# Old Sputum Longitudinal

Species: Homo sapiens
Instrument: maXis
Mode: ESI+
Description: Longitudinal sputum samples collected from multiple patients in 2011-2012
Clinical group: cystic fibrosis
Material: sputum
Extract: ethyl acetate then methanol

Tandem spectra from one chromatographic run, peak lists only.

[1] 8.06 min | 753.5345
           m/z  Abundance [%]
=============================
       152.075              5
       191.173              4
       281.139              4
       301.888              4
       315.149              5
       335.217             59
       336.222             21
       421.254              5
       441.294            100
       442.296             27
       444.305              5
       445.745              5
       501.056              4
       705.301              4

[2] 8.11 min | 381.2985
           m/z  Abundance [%]
=============================
        93.062             12
       133.043             12
       147.109             31
       149.038             18
       193.049             61
       194.049             28
       209.043            100
       209.078             13
       210.047             32
       211.039             17
       225.036             12
       239.072             12
       295.152             17
       339.213             12

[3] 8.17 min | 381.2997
           m/z  Abundance [%]
=============================
       116.040             12
       138.044             13
       167.048             12
       193.048             52
       194.050             12
       200.100             12
       203.142             11
       209.043            100
       210.045             25
       212.021             12
       213.040             13
       213.059             11
       231.146             12
       244.981             12

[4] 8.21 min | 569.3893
           m/z  Abundance [%]
=============================
       214.978             19
       216.130             20
       278.178             25
       279.190            100
       280.193             48
       309.198             16
       313.173             21
       327.159             40
       329.172             73
       330.195             23
       398.323             27
       427.825             23
       535.380             27
       537.365             17

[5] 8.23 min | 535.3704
           m/z  Abundance [%]
=============================
       178.996             31
       182.950             30
       196.969             59
       200.136             26
       200.964             30
       212.967             25
       213.072             31
       214.981            100
       216.961             29
       218.975             23
       230.976             64
       232.994             26
       256.255             29
       362.191             28

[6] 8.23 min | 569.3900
           m/z  Abundance [%]
=============================
       133.107             12
       194.990             12
       212.962             15
       277.173             32
       279.189             46
       280.189             14
       308.177             12
       327.151             23
       329.172            100
       330.177             20
       351.242             12
       415.066             13
       535.363             12
       569.388             13

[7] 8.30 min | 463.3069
           m/z  Abundance [%]
=============================
       150.082             15
       153.999             13
       192.104             22
       197.827             14
       209.101             14
       225.039             18
       227.015             19
       228.016             21
       250.137             32
       287.011             13
       299.057             18
       333.187             13
       351.175            100
       352.181             20

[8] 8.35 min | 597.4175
           m/z  Abundance [%]
=============================
       178.995             21
       197.003             20
       220.139             22
       247.135             29
       267.081             23
       274.140             36
       279.091             19
       292.151            100
       310.161             19
       366.221             42
       507.415             33
       513.337             17
       577.528             18
       595.549             34

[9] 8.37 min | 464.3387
           m/z  Abundance [%]
=============================
       178.992             31
       189.121             24
       190.117             26
       191.100            100
       228.995             37
       232.130             27
       250.139             30
       279.135             24
       306.201             42
       307.214             26
       310.262             24
       351.179             51
       364.214             25
       449.335             24

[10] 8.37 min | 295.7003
           m/z  Abundance [%]
=============================
       158.043             51
       174.937             33
       185.123             33
       206.120             81
       215.129             66
       223.130             33
       224.135             33
       233.134             97
       242.144             74
       266.179             85
       266.283             35
       275.185            100
       284.191             52
       293.199             61

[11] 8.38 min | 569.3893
           m/z  Abundance [%]
=============================
       176.988             11
       266.095             12
       277.174             83
       278.176             17
       279.190            100
       280.193             12
       313.180             12
       327.157             75
       328.161             16
       329.171             58
       330.175             20
       527.343             35
       567.361             15
       569.390             11

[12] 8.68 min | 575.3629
           m/z  Abundance [%]
=============================
        98.978             43
       138.051             49
       251.087             97
       327.087             59
       345.227             45
       402.409             84
       403.209             88
       403.412             45
       420.417             51
       463.222            100
       493.259             58
       531.345             58
       532.362             50
       573.415             94

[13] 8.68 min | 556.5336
           m/z  Abundance [%]
=============================
       149.053             33
       179.065             50
       197.078             33
       208.129             33
       225.036             34
       236.123             75
       254.137             74
       256.261             56
       293.146             44
       446.247             65
       448.265             44
       500.370             34
       531.353             82
       556.525            100

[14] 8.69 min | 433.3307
           m/z  Abundance [%]
=============================
       121.024             27
       149.018             72
       164.978             34
       165.979             23
       178.995            100
       180.974             34
       194.992             48
       197.006             72
       210.986             31
       211.989             20
       213.003             45
       214.979             33
       228.997             34
       283.080             23

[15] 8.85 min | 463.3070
           m/z  Abundance [%]
=============================
       113.051              3
       141.049              9
       157.049              4
       193.012              4
       207.035              4
       211.024              6
       225.035              7
       227.024              5
       228.020              4
       351.174             38
       352.177             10
       353.189              5
       407.238              5
       463.301            100

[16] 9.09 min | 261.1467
           m/z  Abundance [%]
=============================
        98.954             59
       136.924             52
       147.066             59
       149.021             48
       189.085             58
       193.026             48
       207.026             70
       207.114             26
       216.147             78
       217.075             47
       225.961             41
       245.114            100
       247.942             55
       248.120             73

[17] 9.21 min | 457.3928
           m/z  Abundance [%]
=============================
       109.063             32
       113.000             29
       125.053             31
       133.011             31
       145.933             29
       153.050            100
       170.046             30
       171.061             81
       233.981             30
       236.137             32
       267.082             39
       287.190             30
       293.137             37
       443.102             41

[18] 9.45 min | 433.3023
           m/z  Abundance [%]
=============================
       149.018             41
       164.980             57
       178.998             70
       180.974             89
       194.991            100
       196.968             63
       197.005            100
       198.987             44
       210.987             57
       213.002             83
       228.996             68
       229.998             45
       230.993             47
       249.076             72

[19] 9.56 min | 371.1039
           m/z  Abundance [%]
=============================
       247.103             44
       250.968             45
       266.992             62
       280.973             59
       283.058             50
       285.007             85
       285.281             51
       286.007            100
       313.322             44
       324.319             54
       325.319             67
       368.418             65
       369.393             49
       369.428             72

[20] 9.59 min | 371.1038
           m/z  Abundance [%]
=============================
       109.100             28
       146.981             28
       154.118             30
       193.978             29
       250.963             40
       266.993            100
       268.971             43
       283.044             31
       285.004             94
       286.011             40
       286.999             52
       299.076             31
       368.437             74
       369.432             39

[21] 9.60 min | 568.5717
           m/z  Abundance [%]
=============================
       165.050             22
       194.990             11
       195.057             11
       207.098             12
       211.057             16
       213.071             36
       256.259             13
       283.259             49
       284.294             67
       311.294             51
       312.323             73
       329.175             15
       513.292             11
       568.564            100

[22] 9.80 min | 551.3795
           m/z  Abundance [%]
=============================
       196.990             32
       197.008             37
       221.163             29
       227.016             46
       229.000             42
       231.029             31
       261.178             32
       285.033             29
       311.162             77
       312.166             35
       313.177            100
       314.181             35
       531.406             44
       532.414             32

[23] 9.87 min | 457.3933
           m/z  Abundance [%]
=============================
       135.027             33
       167.055             32
       193.013             99
       209.003             46
       211.024             58
       216.976             28
       225.041            100
       229.043             27
       252.034             26
       270.317             28
       293.158             29
       312.045             33
       437.383             34
       455.332             35

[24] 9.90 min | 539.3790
           m/z  Abundance [%]
=============================
       223.059             14
       249.180             14
       268.968             15
       281.049             20
       284.285             14
       293.138             14
       299.059             48
       299.161            100
       300.057             22
       301.053             20
       311.290             31
       313.178             60
       355.067             21
       477.426             15

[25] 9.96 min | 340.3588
           m/z  Abundance [%]
=============================
       100.070              7
       102.085             14
       107.079              5
       111.075              6
       114.085              5
       114.124              5
       116.097              8
       116.113              6
       127.165              5
       149.125              7
       166.150              7
       172.156              6
       338.287              6
       340.354            100

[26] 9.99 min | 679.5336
           m/z  Abundance [%]
=============================
       184.068             27
       309.133             19
       320.147             19
       353.206             23
       391.256            100
       392.258             26
       465.329             22
       521.390             28
       567.397             15
       595.467             20
       675.434             17
       676.423             29
       677.440             20
       679.532             35

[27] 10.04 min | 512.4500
           m/z  Abundance [%]
=============================
       121.061             56
       147.074             32
       177.122             77
       259.206             32
       336.328             30
       342.243             31
       391.304             31
       397.224             32
       439.355            100
       440.356             35
       456.377             38
       475.405             35
       509.360             69
       512.444             32

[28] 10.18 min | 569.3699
           m/z  Abundance [%]
=============================
       153.001             40
       211.163             27
       219.174             35
       259.223             36
       267.092             28
       284.289            100
       285.056             29
       285.293             28
       306.183             34
       311.297             67
       312.325             66
       385.047             29
       389.015             28
       519.540             27

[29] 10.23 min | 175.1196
           m/z  Abundance [%]
=============================
       129.039             37
       134.096             43
       134.902             45
       144.071             37
       145.070            100
       146.086             72
       158.084             38
       159.086             74
       159.151             39
       160.068             36
       160.099             53
       161.098             67
       164.060             36
       175.117             81

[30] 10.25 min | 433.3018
           m/z  Abundance [%]
=============================
       149.043             44
       165.089             78
       180.981             84
       181.000             48
       181.082             45
       181.972             48
       196.982             47
       197.008             77
       210.995             47
       213.005            100
       229.000             42
       231.989             48
       301.090             45
       311.284             46

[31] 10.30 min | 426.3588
           m/z  Abundance [%]
=============================
       135.075             29
       137.089             29
       149.040             90
       163.106             24
       165.087            100
       178.843             15
       191.102             29
       205.121             18
       212.130             11
       219.135             32
       424.399             55

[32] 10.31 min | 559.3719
           m/z  Abundance [%]
=============================
       266.208             35
       315.180             82
       316.096             21
       316.179             46
       349.136             22
       391.175             21
       391.681             24
       440.134             19
       461.315             20
       476.757             20
       556.394             89
       557.391            100
       557.448             21
       559.365             29

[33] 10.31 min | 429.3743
           m/z  Abundance [%]
=============================
       134.042             29
       149.039            100
       150.040             25
       163.109             37
       165.087             74
       166.090             42
       177.084             36
       178.997             25
       196.999             25
       205.122             25
       219.144             24
       233.157             24
       247.166             27
       402.352             26

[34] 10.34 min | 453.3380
           m/z  Abundance [%]
=============================
        47.981              8
       113.841             12
       132.117              9
       137.005             10
       147.111             10
       164.981             10
       178.994             13
       187.032            100
       205.046             14
       267.085              8
       269.089             10
       352.305              9
       394.177              8
       451.387             10

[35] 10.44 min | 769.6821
           m/z  Abundance [%]
=============================
       194.988             14
       223.060             17
       263.084             15
       294.136             21
       297.084             15
       307.080             46
       325.086             53
       351.141             17
       356.065             31
       371.101             20
       381.151             24
       429.088             25
       450.287             16
       769.673            100

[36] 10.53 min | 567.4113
           m/z  Abundance [%]
=============================
       193.126             15
       208.132             13
       211.022             19
       213.072             35
       283.260             18
       284.290             18
       311.293             23
       312.324             18
       313.177             86
       314.185             18
       315.180             22
       327.193            100
       401.299             12
       532.424             15

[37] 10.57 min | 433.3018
           m/z  Abundance [%]
=============================
        96.868             31
       164.980             33
       178.955             26
       178.995            100
       180.974             67
       182.974             34
       194.991             98
       197.005             60
       198.969             44
       211.989             37
       213.001             61
       214.979             54
       228.995             71
       267.082             34

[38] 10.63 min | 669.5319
           m/z  Abundance [%]
=============================
       122.092             25
       205.082             24
       236.116             15
       251.084             27
       269.098             27
       295.219             17
       339.226             29
       340.231             22
       350.194             15
       507.408             39
       601.493             29
       667.511             15
       667.525             17
       669.524            100

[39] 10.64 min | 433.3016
           m/z  Abundance [%]
=============================
       178.999             39
       179.991             37
       180.974             36
       181.989             30
       194.991             73
       196.988             55
       197.006             40
       198.005             44
       212.999             63
       214.003             38
       214.979            100
       228.995             54
       267.083             56
       281.105             30

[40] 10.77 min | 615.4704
           m/z  Abundance [%]
=============================
       151.037             36
       194.991             47
       196.986             34
       197.006             44
       198.003             31
       213.001             57
       221.083             34
       228.997             47
       239.091             36
       281.102            100
       297.099             44
       356.069             31
       357.063             45
       601.484             87

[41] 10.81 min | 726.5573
           m/z  Abundance [%]
=============================
       129.104             49
       211.059             25
       213.203             42
       291.121             26
       309.132             33
       312.138             28
       312.210             43
       338.336             43
       344.976             28
       425.351             29
       554.450             32
       666.533            100
       668.526             27
       709.568             32

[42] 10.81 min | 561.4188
           m/z  Abundance [%]
=============================
       109.092             52
       146.884             51
       193.010             54
       193.043             60
       194.991             54
       212.037             72
       225.038             83
       228.021            100
       333.172             50
       447.322             52
       449.285             50
       462.333             50
       559.384             55
       561.415             84

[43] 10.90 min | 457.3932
           m/z  Abundance [%]
=============================
       119.080             39
       121.007             31
       140.139             44
       142.070             33
       149.039             45
       151.146             37
       171.025             32
       201.162             36
       211.025            100
       226.045             39
       227.019             33
       246.106             36
       299.066             37
       454.440             34

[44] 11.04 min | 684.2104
           m/z  Abundance [%]
=============================
       149.040             57
       225.040             71
       239.089             52
       241.079             61
       300.062             58
       321.306             41
       323.071             47
       341.017            100
       342.018             45
       355.065             82
       359.033             44
       429.083             87
       430.083             48
       447.300             42

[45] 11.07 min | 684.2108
           m/z  Abundance [%]
=============================
       191.179             35
       225.032             55
       239.088             50
       295.098             48
       299.057             37
       341.020             45
       342.014             43
       345.072             57
       355.071             80
       357.062             72
       359.025             97
       400.989             45
       402.986             36
       429.084            100

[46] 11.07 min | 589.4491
           m/z  Abundance [%]
=============================
       214.008             29
       243.259             37
       265.175             43
       269.183             29
       283.181             47
       324.098             31
       333.194             33
       374.193             27
       389.196             31
       466.285             30
       485.129             34
       529.420             27
       587.462             46
       589.447            100

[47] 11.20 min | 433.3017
           m/z  Abundance [%]
=============================
       164.979             51
       178.995             98
       180.974             55
       182.987             35
       194.992             77
       197.006            100
       198.986             45
       210.989             57
       213.002             40
       214.978             80
       228.996             69
       263.091             31
       265.070             38
       281.100             29

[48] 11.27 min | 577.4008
           m/z  Abundance [%]
=============================
       224.984             30
       237.107            100
       238.961             47
       252.975             38
       254.996             48
       282.272             34
       309.081             47
       325.077             41
       327.086             31
       339.089             54
       409.168             63
       410.164             39
       411.185             34
       493.252             39

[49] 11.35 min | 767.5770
           m/z  Abundance [%]
=============================
       235.091             24
       278.136             20
       279.082            100
       280.086             23
       297.093             51
       322.126             35
       336.136             16
       340.134             22
       353.155             35
       378.199             16
       424.268             14
       480.332             21
       554.401             24
       610.467             18

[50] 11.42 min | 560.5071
           m/z  Abundance [%]
=============================
       180.007             12
       186.123             11
       193.011             22
       198.221             16
       209.112             17
       237.109             31
       237.138             12
       250.130             13
       262.251             21
       291.154             16
       557.487             16
       558.377             20
       558.492             12
       560.501            100

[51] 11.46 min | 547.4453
           m/z  Abundance [%]
=============================
       191.086             26
       193.050             77
       194.046             39
       194.988             32
       197.021             36
       209.044            100
       210.039             48
       227.016             27
       277.144             29
       293.137             73
       295.153             39
       461.325             31
       531.401             25
       532.405             32

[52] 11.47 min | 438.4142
           m/z  Abundance [%]
=============================
        86.110              7
       114.075             12
       180.993              8
       183.971              8
       184.109              9
       198.022              8
       199.003              8
       211.993             11
       246.190              8
       254.951              9
       270.091              8
       336.240              9
       381.338              8
       438.408            100

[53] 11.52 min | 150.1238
           m/z  Abundance [%]
=============================
        69.940             27
        92.041             27
       107.069             26
       108.072             28
       120.073            100
       121.082             54
       121.136             27
       132.049             25
       132.077             30
       134.089             60
       135.097             96
       137.080             18
       148.106             20
       150.120             23

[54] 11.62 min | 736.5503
           m/z  Abundance [%]
=============================
       114.130             33
       115.103             40
       165.050             38
       336.310             42
       409.269             38
       433.297             72
       551.368             35
       577.508             33
       593.510             33
       607.383            100
       663.454             93
       691.410             34
       734.500             35
       734.649             34

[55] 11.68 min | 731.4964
           m/z  Abundance [%]
=============================
       163.105             19
       200.134             19
       277.197             19
       465.293             19
       516.673             19
       612.414             23
       665.609             19
       686.441            100
       687.444             76
       688.234             19
       688.424             28
       688.604             24
       728.531             30
       729.578             31

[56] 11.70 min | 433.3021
           m/z  Abundance [%]
=============================
       164.980             43
       178.995            100
       180.977             71
       194.991             54
       196.976             42
       196.983             81
       197.007             65
       198.986             55
       210.987             46
       213.006             77
       214.981             84
       229.001             77
       231.001             38
       345.257             36

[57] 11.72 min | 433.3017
           m/z  Abundance [%]
=============================
       178.998             94
       179.997             31
       180.980             52
       192.173             27
       194.994            100
       197.008             69
       198.984             48
       206.194             30
       212.998             51
       229.000             84
       230.981             42
       265.076             27
       267.084             36
       283.085             34

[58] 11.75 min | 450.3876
           m/z  Abundance [%]
=============================
       109.092             15
       113.051             16
       120.079             26
       178.993             28
       187.037             15
       245.190             20
       254.244             14
       260.221             16
       329.296             24
       331.316             16
       349.209             19
       351.272             20
       427.319             17
       450.384            100

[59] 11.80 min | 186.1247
           m/z  Abundance [%]
=============================
       115.048             34
       128.064             31
       130.056             40
       131.065             31
       142.060             32
       144.088             34
       145.081             36
       155.054             38
       158.092             76
       168.074             32
       169.071             48
       171.087            100
       174.113             30
       186.123             39

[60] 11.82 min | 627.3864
           m/z  Abundance [%]
=============================
       223.060             31
       225.041             32
       225.149             26
       268.042             33
       281.048             65
       285.028             26
       299.061             41
       300.057             25
       311.293             29
       330.371             28
       341.011             28
       341.305             25
       461.329            100
       462.319             66

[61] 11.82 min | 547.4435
           m/z  Abundance [%]
=============================
       193.048             99
       194.047             34
       209.045            100
       210.053             43
       211.029             34
       211.034             40
       227.022             38
       277.142             39
       461.324             31
       462.341             31
       463.339             30
       531.406             65
       532.411             48
       545.398             36

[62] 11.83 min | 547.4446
           m/z  Abundance [%]
=============================
       178.997             31
       193.048             39
       194.990             30
       195.044             31
       209.009             25
       209.045            100
       212.027             22
       227.017             25
       277.147             26
       293.137             37
       461.328             23
       531.413             34
       532.411             22
       545.403             23

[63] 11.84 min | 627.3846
           m/z  Abundance [%]
=============================
       223.056             62
       225.040             60
       267.085             41
       282.044             70
       297.070             43
       299.059             84
       307.158             41
       359.030             53
       461.325            100
       462.329             56
       463.329             56
       517.352             56
       606.492             58
       623.603             72

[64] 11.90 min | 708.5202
           m/z  Abundance [%]
=============================
       147.096             53
       337.193             64
       375.044             45
       471.982             41
       495.260             64
       551.323             44
       552.328             52
       607.387             86
       608.395             61
       641.465             73
       663.461            100
       665.470             49
       705.511             78
       706.561             51

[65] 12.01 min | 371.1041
           m/z  Abundance [%]
=============================
       149.035             30
       169.030             31
       243.172             28
       266.990             50
       268.258             24
       269.977             34
       281.046             37
       285.005             74
       299.065             48
       303.015             28
       320.070             25
       324.324             36
       329.204             30
       368.418            100

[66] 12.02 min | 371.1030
           m/z  Abundance [%]
=============================
       149.035             21
       187.042             22
       226.039             21
       267.023             26
       268.270             21
       268.980             26
       270.985             24
       285.009             56
       299.060             34
       324.327             44
       354.163             23
       357.153             24
       368.421             64
       369.423            100

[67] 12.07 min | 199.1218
           m/z  Abundance [%]
=============================
        99.085             20
       117.051             22
       143.080             20
       156.064             21
       159.095             20
       169.071            100
       170.081             20
       183.084             35
       184.098             22
       184.101             45
       185.095             26
       185.110             20
       186.111             44
       197.103             22

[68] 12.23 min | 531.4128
           m/z  Abundance [%]
=============================
       178.996             53
       193.011             70
       194.015             19
       194.991             70
       197.007             51
       209.008             91
       210.985             33
       211.023             85
       213.005             35
       227.018            100
       228.020             24
       228.998             36
       263.088             20
       531.406             93

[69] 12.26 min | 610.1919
           m/z  Abundance [%]
=============================
       113.017             50
       167.070             52
       169.191             48
       221.078            100
       239.090             56
       299.059             50
       300.063             77
       309.317             48
       311.294             48
       312.312             48
       355.069             93
       356.070             63
       417.024             71
       606.380             52

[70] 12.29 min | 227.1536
           m/z  Abundance [%]
=============================
        63.890             40
       138.908             41
       143.065             44
       156.065             39
       160.952             39
       167.065             39
       170.076            100
       183.085             45
       195.083             55
       197.100             95
       210.112             68
       212.124             62
       225.132             52
       225.155             43

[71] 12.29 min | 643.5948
           m/z  Abundance [%]
=============================
       121.007             46
       137.002             59
       171.005             86
       194.988             41
       254.958             34
       270.998             44
       281.104             48
       391.301             48
       392.307             72
       393.308             37
       601.481            100
       602.485             81
       603.490             42
       641.482             70

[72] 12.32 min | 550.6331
           m/z  Abundance [%]
=============================
       193.011             28
       193.048             31
       194.992             18
       209.042             26
       210.050             17
       211.026             34
       227.023             45
       293.139             17
       463.327             22
       531.404             32
       532.402             23
       534.405             21
       547.441             16
       550.628            100

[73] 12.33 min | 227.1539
           m/z  Abundance [%]
=============================
       104.926             32
       138.999             34
       158.068             33
       168.072             34
       183.087            100
       184.087             34
       184.109             33
       185.106             51
       196.102             35
       197.099             47
       200.102             32
       209.100             47
       210.115             33
       211.115             53

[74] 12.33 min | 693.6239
           m/z  Abundance [%]
=============================
       133.075             56
       186.112             68
       216.059             59
       311.287            100
       323.321             61
       326.290             63
       399.340             57
       408.310             59
       421.772             61
       526.336             65
       529.266             74
       638.541             64
       653.318             67
       690.536             78

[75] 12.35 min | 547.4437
           m/z  Abundance [%]
=============================
       179.000             69
       193.015             60
       193.049             75
       209.045             87
       211.019             52
       211.041             85
       213.003             56
       227.021            100
       229.003             54
       279.146             47
       293.140             56
       295.140             52
       461.322             71
       547.440             52

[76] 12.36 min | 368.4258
           m/z  Abundance [%]
=============================
       165.050             22
       170.020             22
       191.014             30
       213.008             25
       283.039             24
       285.010             33
       285.140             19
       286.004             38
       289.172             29
       299.067             23
       324.323             39
       341.180             21
       348.233             30
       368.422            100

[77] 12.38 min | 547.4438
           m/z  Abundance [%]
=============================
       193.048             41
       194.988             25
       209.044            100
       211.020             21
       212.025             30
       293.142             24
       294.145             29
       295.148             16
       461.326             16
       462.336             20
       463.335             22
       531.412             15
       532.408             22
       547.442             18

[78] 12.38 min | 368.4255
           m/z  Abundance [%]
=============================
       185.150             16
       214.070             19
       268.162             19
       269.977             16
       282.271             17
       283.094             19
       284.999             24
       287.152             19
       299.061             16
       324.320             32
       338.221             18
       347.244             19
       350.161             17
       368.421            100

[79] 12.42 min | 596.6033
           m/z  Abundance [%]
=============================
       178.996             89
       180.972             40
       198.985             27
       210.993             27
       213.003            100
       228.995             47
       249.082             44
       267.084             40
       281.103             47
       283.080             32
       312.320             48
       328.334             29
       435.279             27
       451.281             29

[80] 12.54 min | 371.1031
           m/z  Abundance [%]
=============================
       124.106             30
       146.144             25
       151.024             25
       160.078             24
       222.110             22
       236.113             28
       266.996             45
       267.998             27
       281.045             24
       282.275             28
       285.008             38
       299.059             56
       324.319             87
       368.422            100

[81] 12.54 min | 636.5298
           m/z  Abundance [%]
=============================
        88.864             37
       123.115             30
       244.091             35
       245.127             33
       263.092             45
       264.264             28
       267.091             29
       283.084             31
       311.293             29
       314.295             28
       452.207             30
       601.481             96
       602.485            100
       603.488             46

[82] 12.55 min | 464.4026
           m/z  Abundance [%]
=============================
       138.041             24
       145.014             23
       225.037             38
       226.045             21
       260.246             28
       273.233             28
       299.062             36
       300.058             21
       311.999             22
       343.305             53
       364.221             34
       364.257             24
       448.302             26
       464.397            100

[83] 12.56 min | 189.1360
           m/z  Abundance [%]
=============================
       105.065             50
       118.962             44
       119.054             29
       146.074             30
       159.087            100
       160.101             89
       171.065             30
       171.087             71
       172.101             45
       173.102             47
       174.111             50
       175.116             31
       187.121             32
       189.137             32

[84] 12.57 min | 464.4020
           m/z  Abundance [%]
=============================
        57.962             19
       137.075             16
       195.063             20
       225.033             17
       235.218             17
       239.118             17
       239.241             25
       273.229             33
       281.046             16
       285.021             16
       299.057             39
       425.847             17
       462.422             20
       464.396            100

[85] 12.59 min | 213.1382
           m/z  Abundance [%]
=============================
       129.138             27
       131.070             32
       160.093             28
       171.090             28
       174.099             29
       181.071             32
       182.093             36
       183.086             81
       184.093             44
       186.087            100
       196.100             55
       197.115             27
       211.123             51
       213.140             30

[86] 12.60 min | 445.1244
           m/z  Abundance [%]
=============================
       150.040             42
       167.046             49
       194.952             45
       207.030             38
       215.180             50
       218.132             39
       225.034             39
       322.324             39
       322.985             56
       325.990             43
       341.018             75
       345.175             44
       353.224             38
       361.025            100

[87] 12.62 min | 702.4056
           m/z  Abundance [%]
=============================
       100.068             46
       184.068             68
       223.059             72
       224.060             29
       281.049             53
       283.033             41
       285.037             32
       299.059             42
       330.327             33
       355.067             51
       356.076             22
       461.329            100
       462.322             39
       521.310             22

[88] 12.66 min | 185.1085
           m/z  Abundance [%]
=============================
        98.951             40
       114.950             35
       115.053             44
       118.059             39
       127.049             39
       145.092             41
       155.054             54
       157.082             61
       158.091             43
       169.068             63
       170.086            100
       171.002             36
       171.092             50
       173.123             38

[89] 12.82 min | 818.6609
           m/z  Abundance [%]
=============================
       179.114             55
       221.092             54
       242.202             54
       309.712             67
       340.220             54
       349.309             55
       352.140             57
       491.358             56
       581.872             55
       610.475            100
       641.521             56
       681.527             56
       814.609             56
       815.619             93

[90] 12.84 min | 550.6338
           m/z  Abundance [%]
=============================
       107.042             14
       178.994             10
       193.047             19
       209.008             14
       209.042             21
       210.045             12
       211.021             18
       220.090              9
       270.313             10
       279.151             10
       313.180             20
       532.408             10
       533.400             11
       550.627            100

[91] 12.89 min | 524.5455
           m/z  Abundance [%]
=============================
       133.080             18
       134.084             17
       151.144             16
       256.258             97
       257.259             31
       258.257             16
       268.296            100
       269.300             27
       286.305             21
       327.196             20
       345.981             17
       506.535             23
       507.531             21
       522.600             23
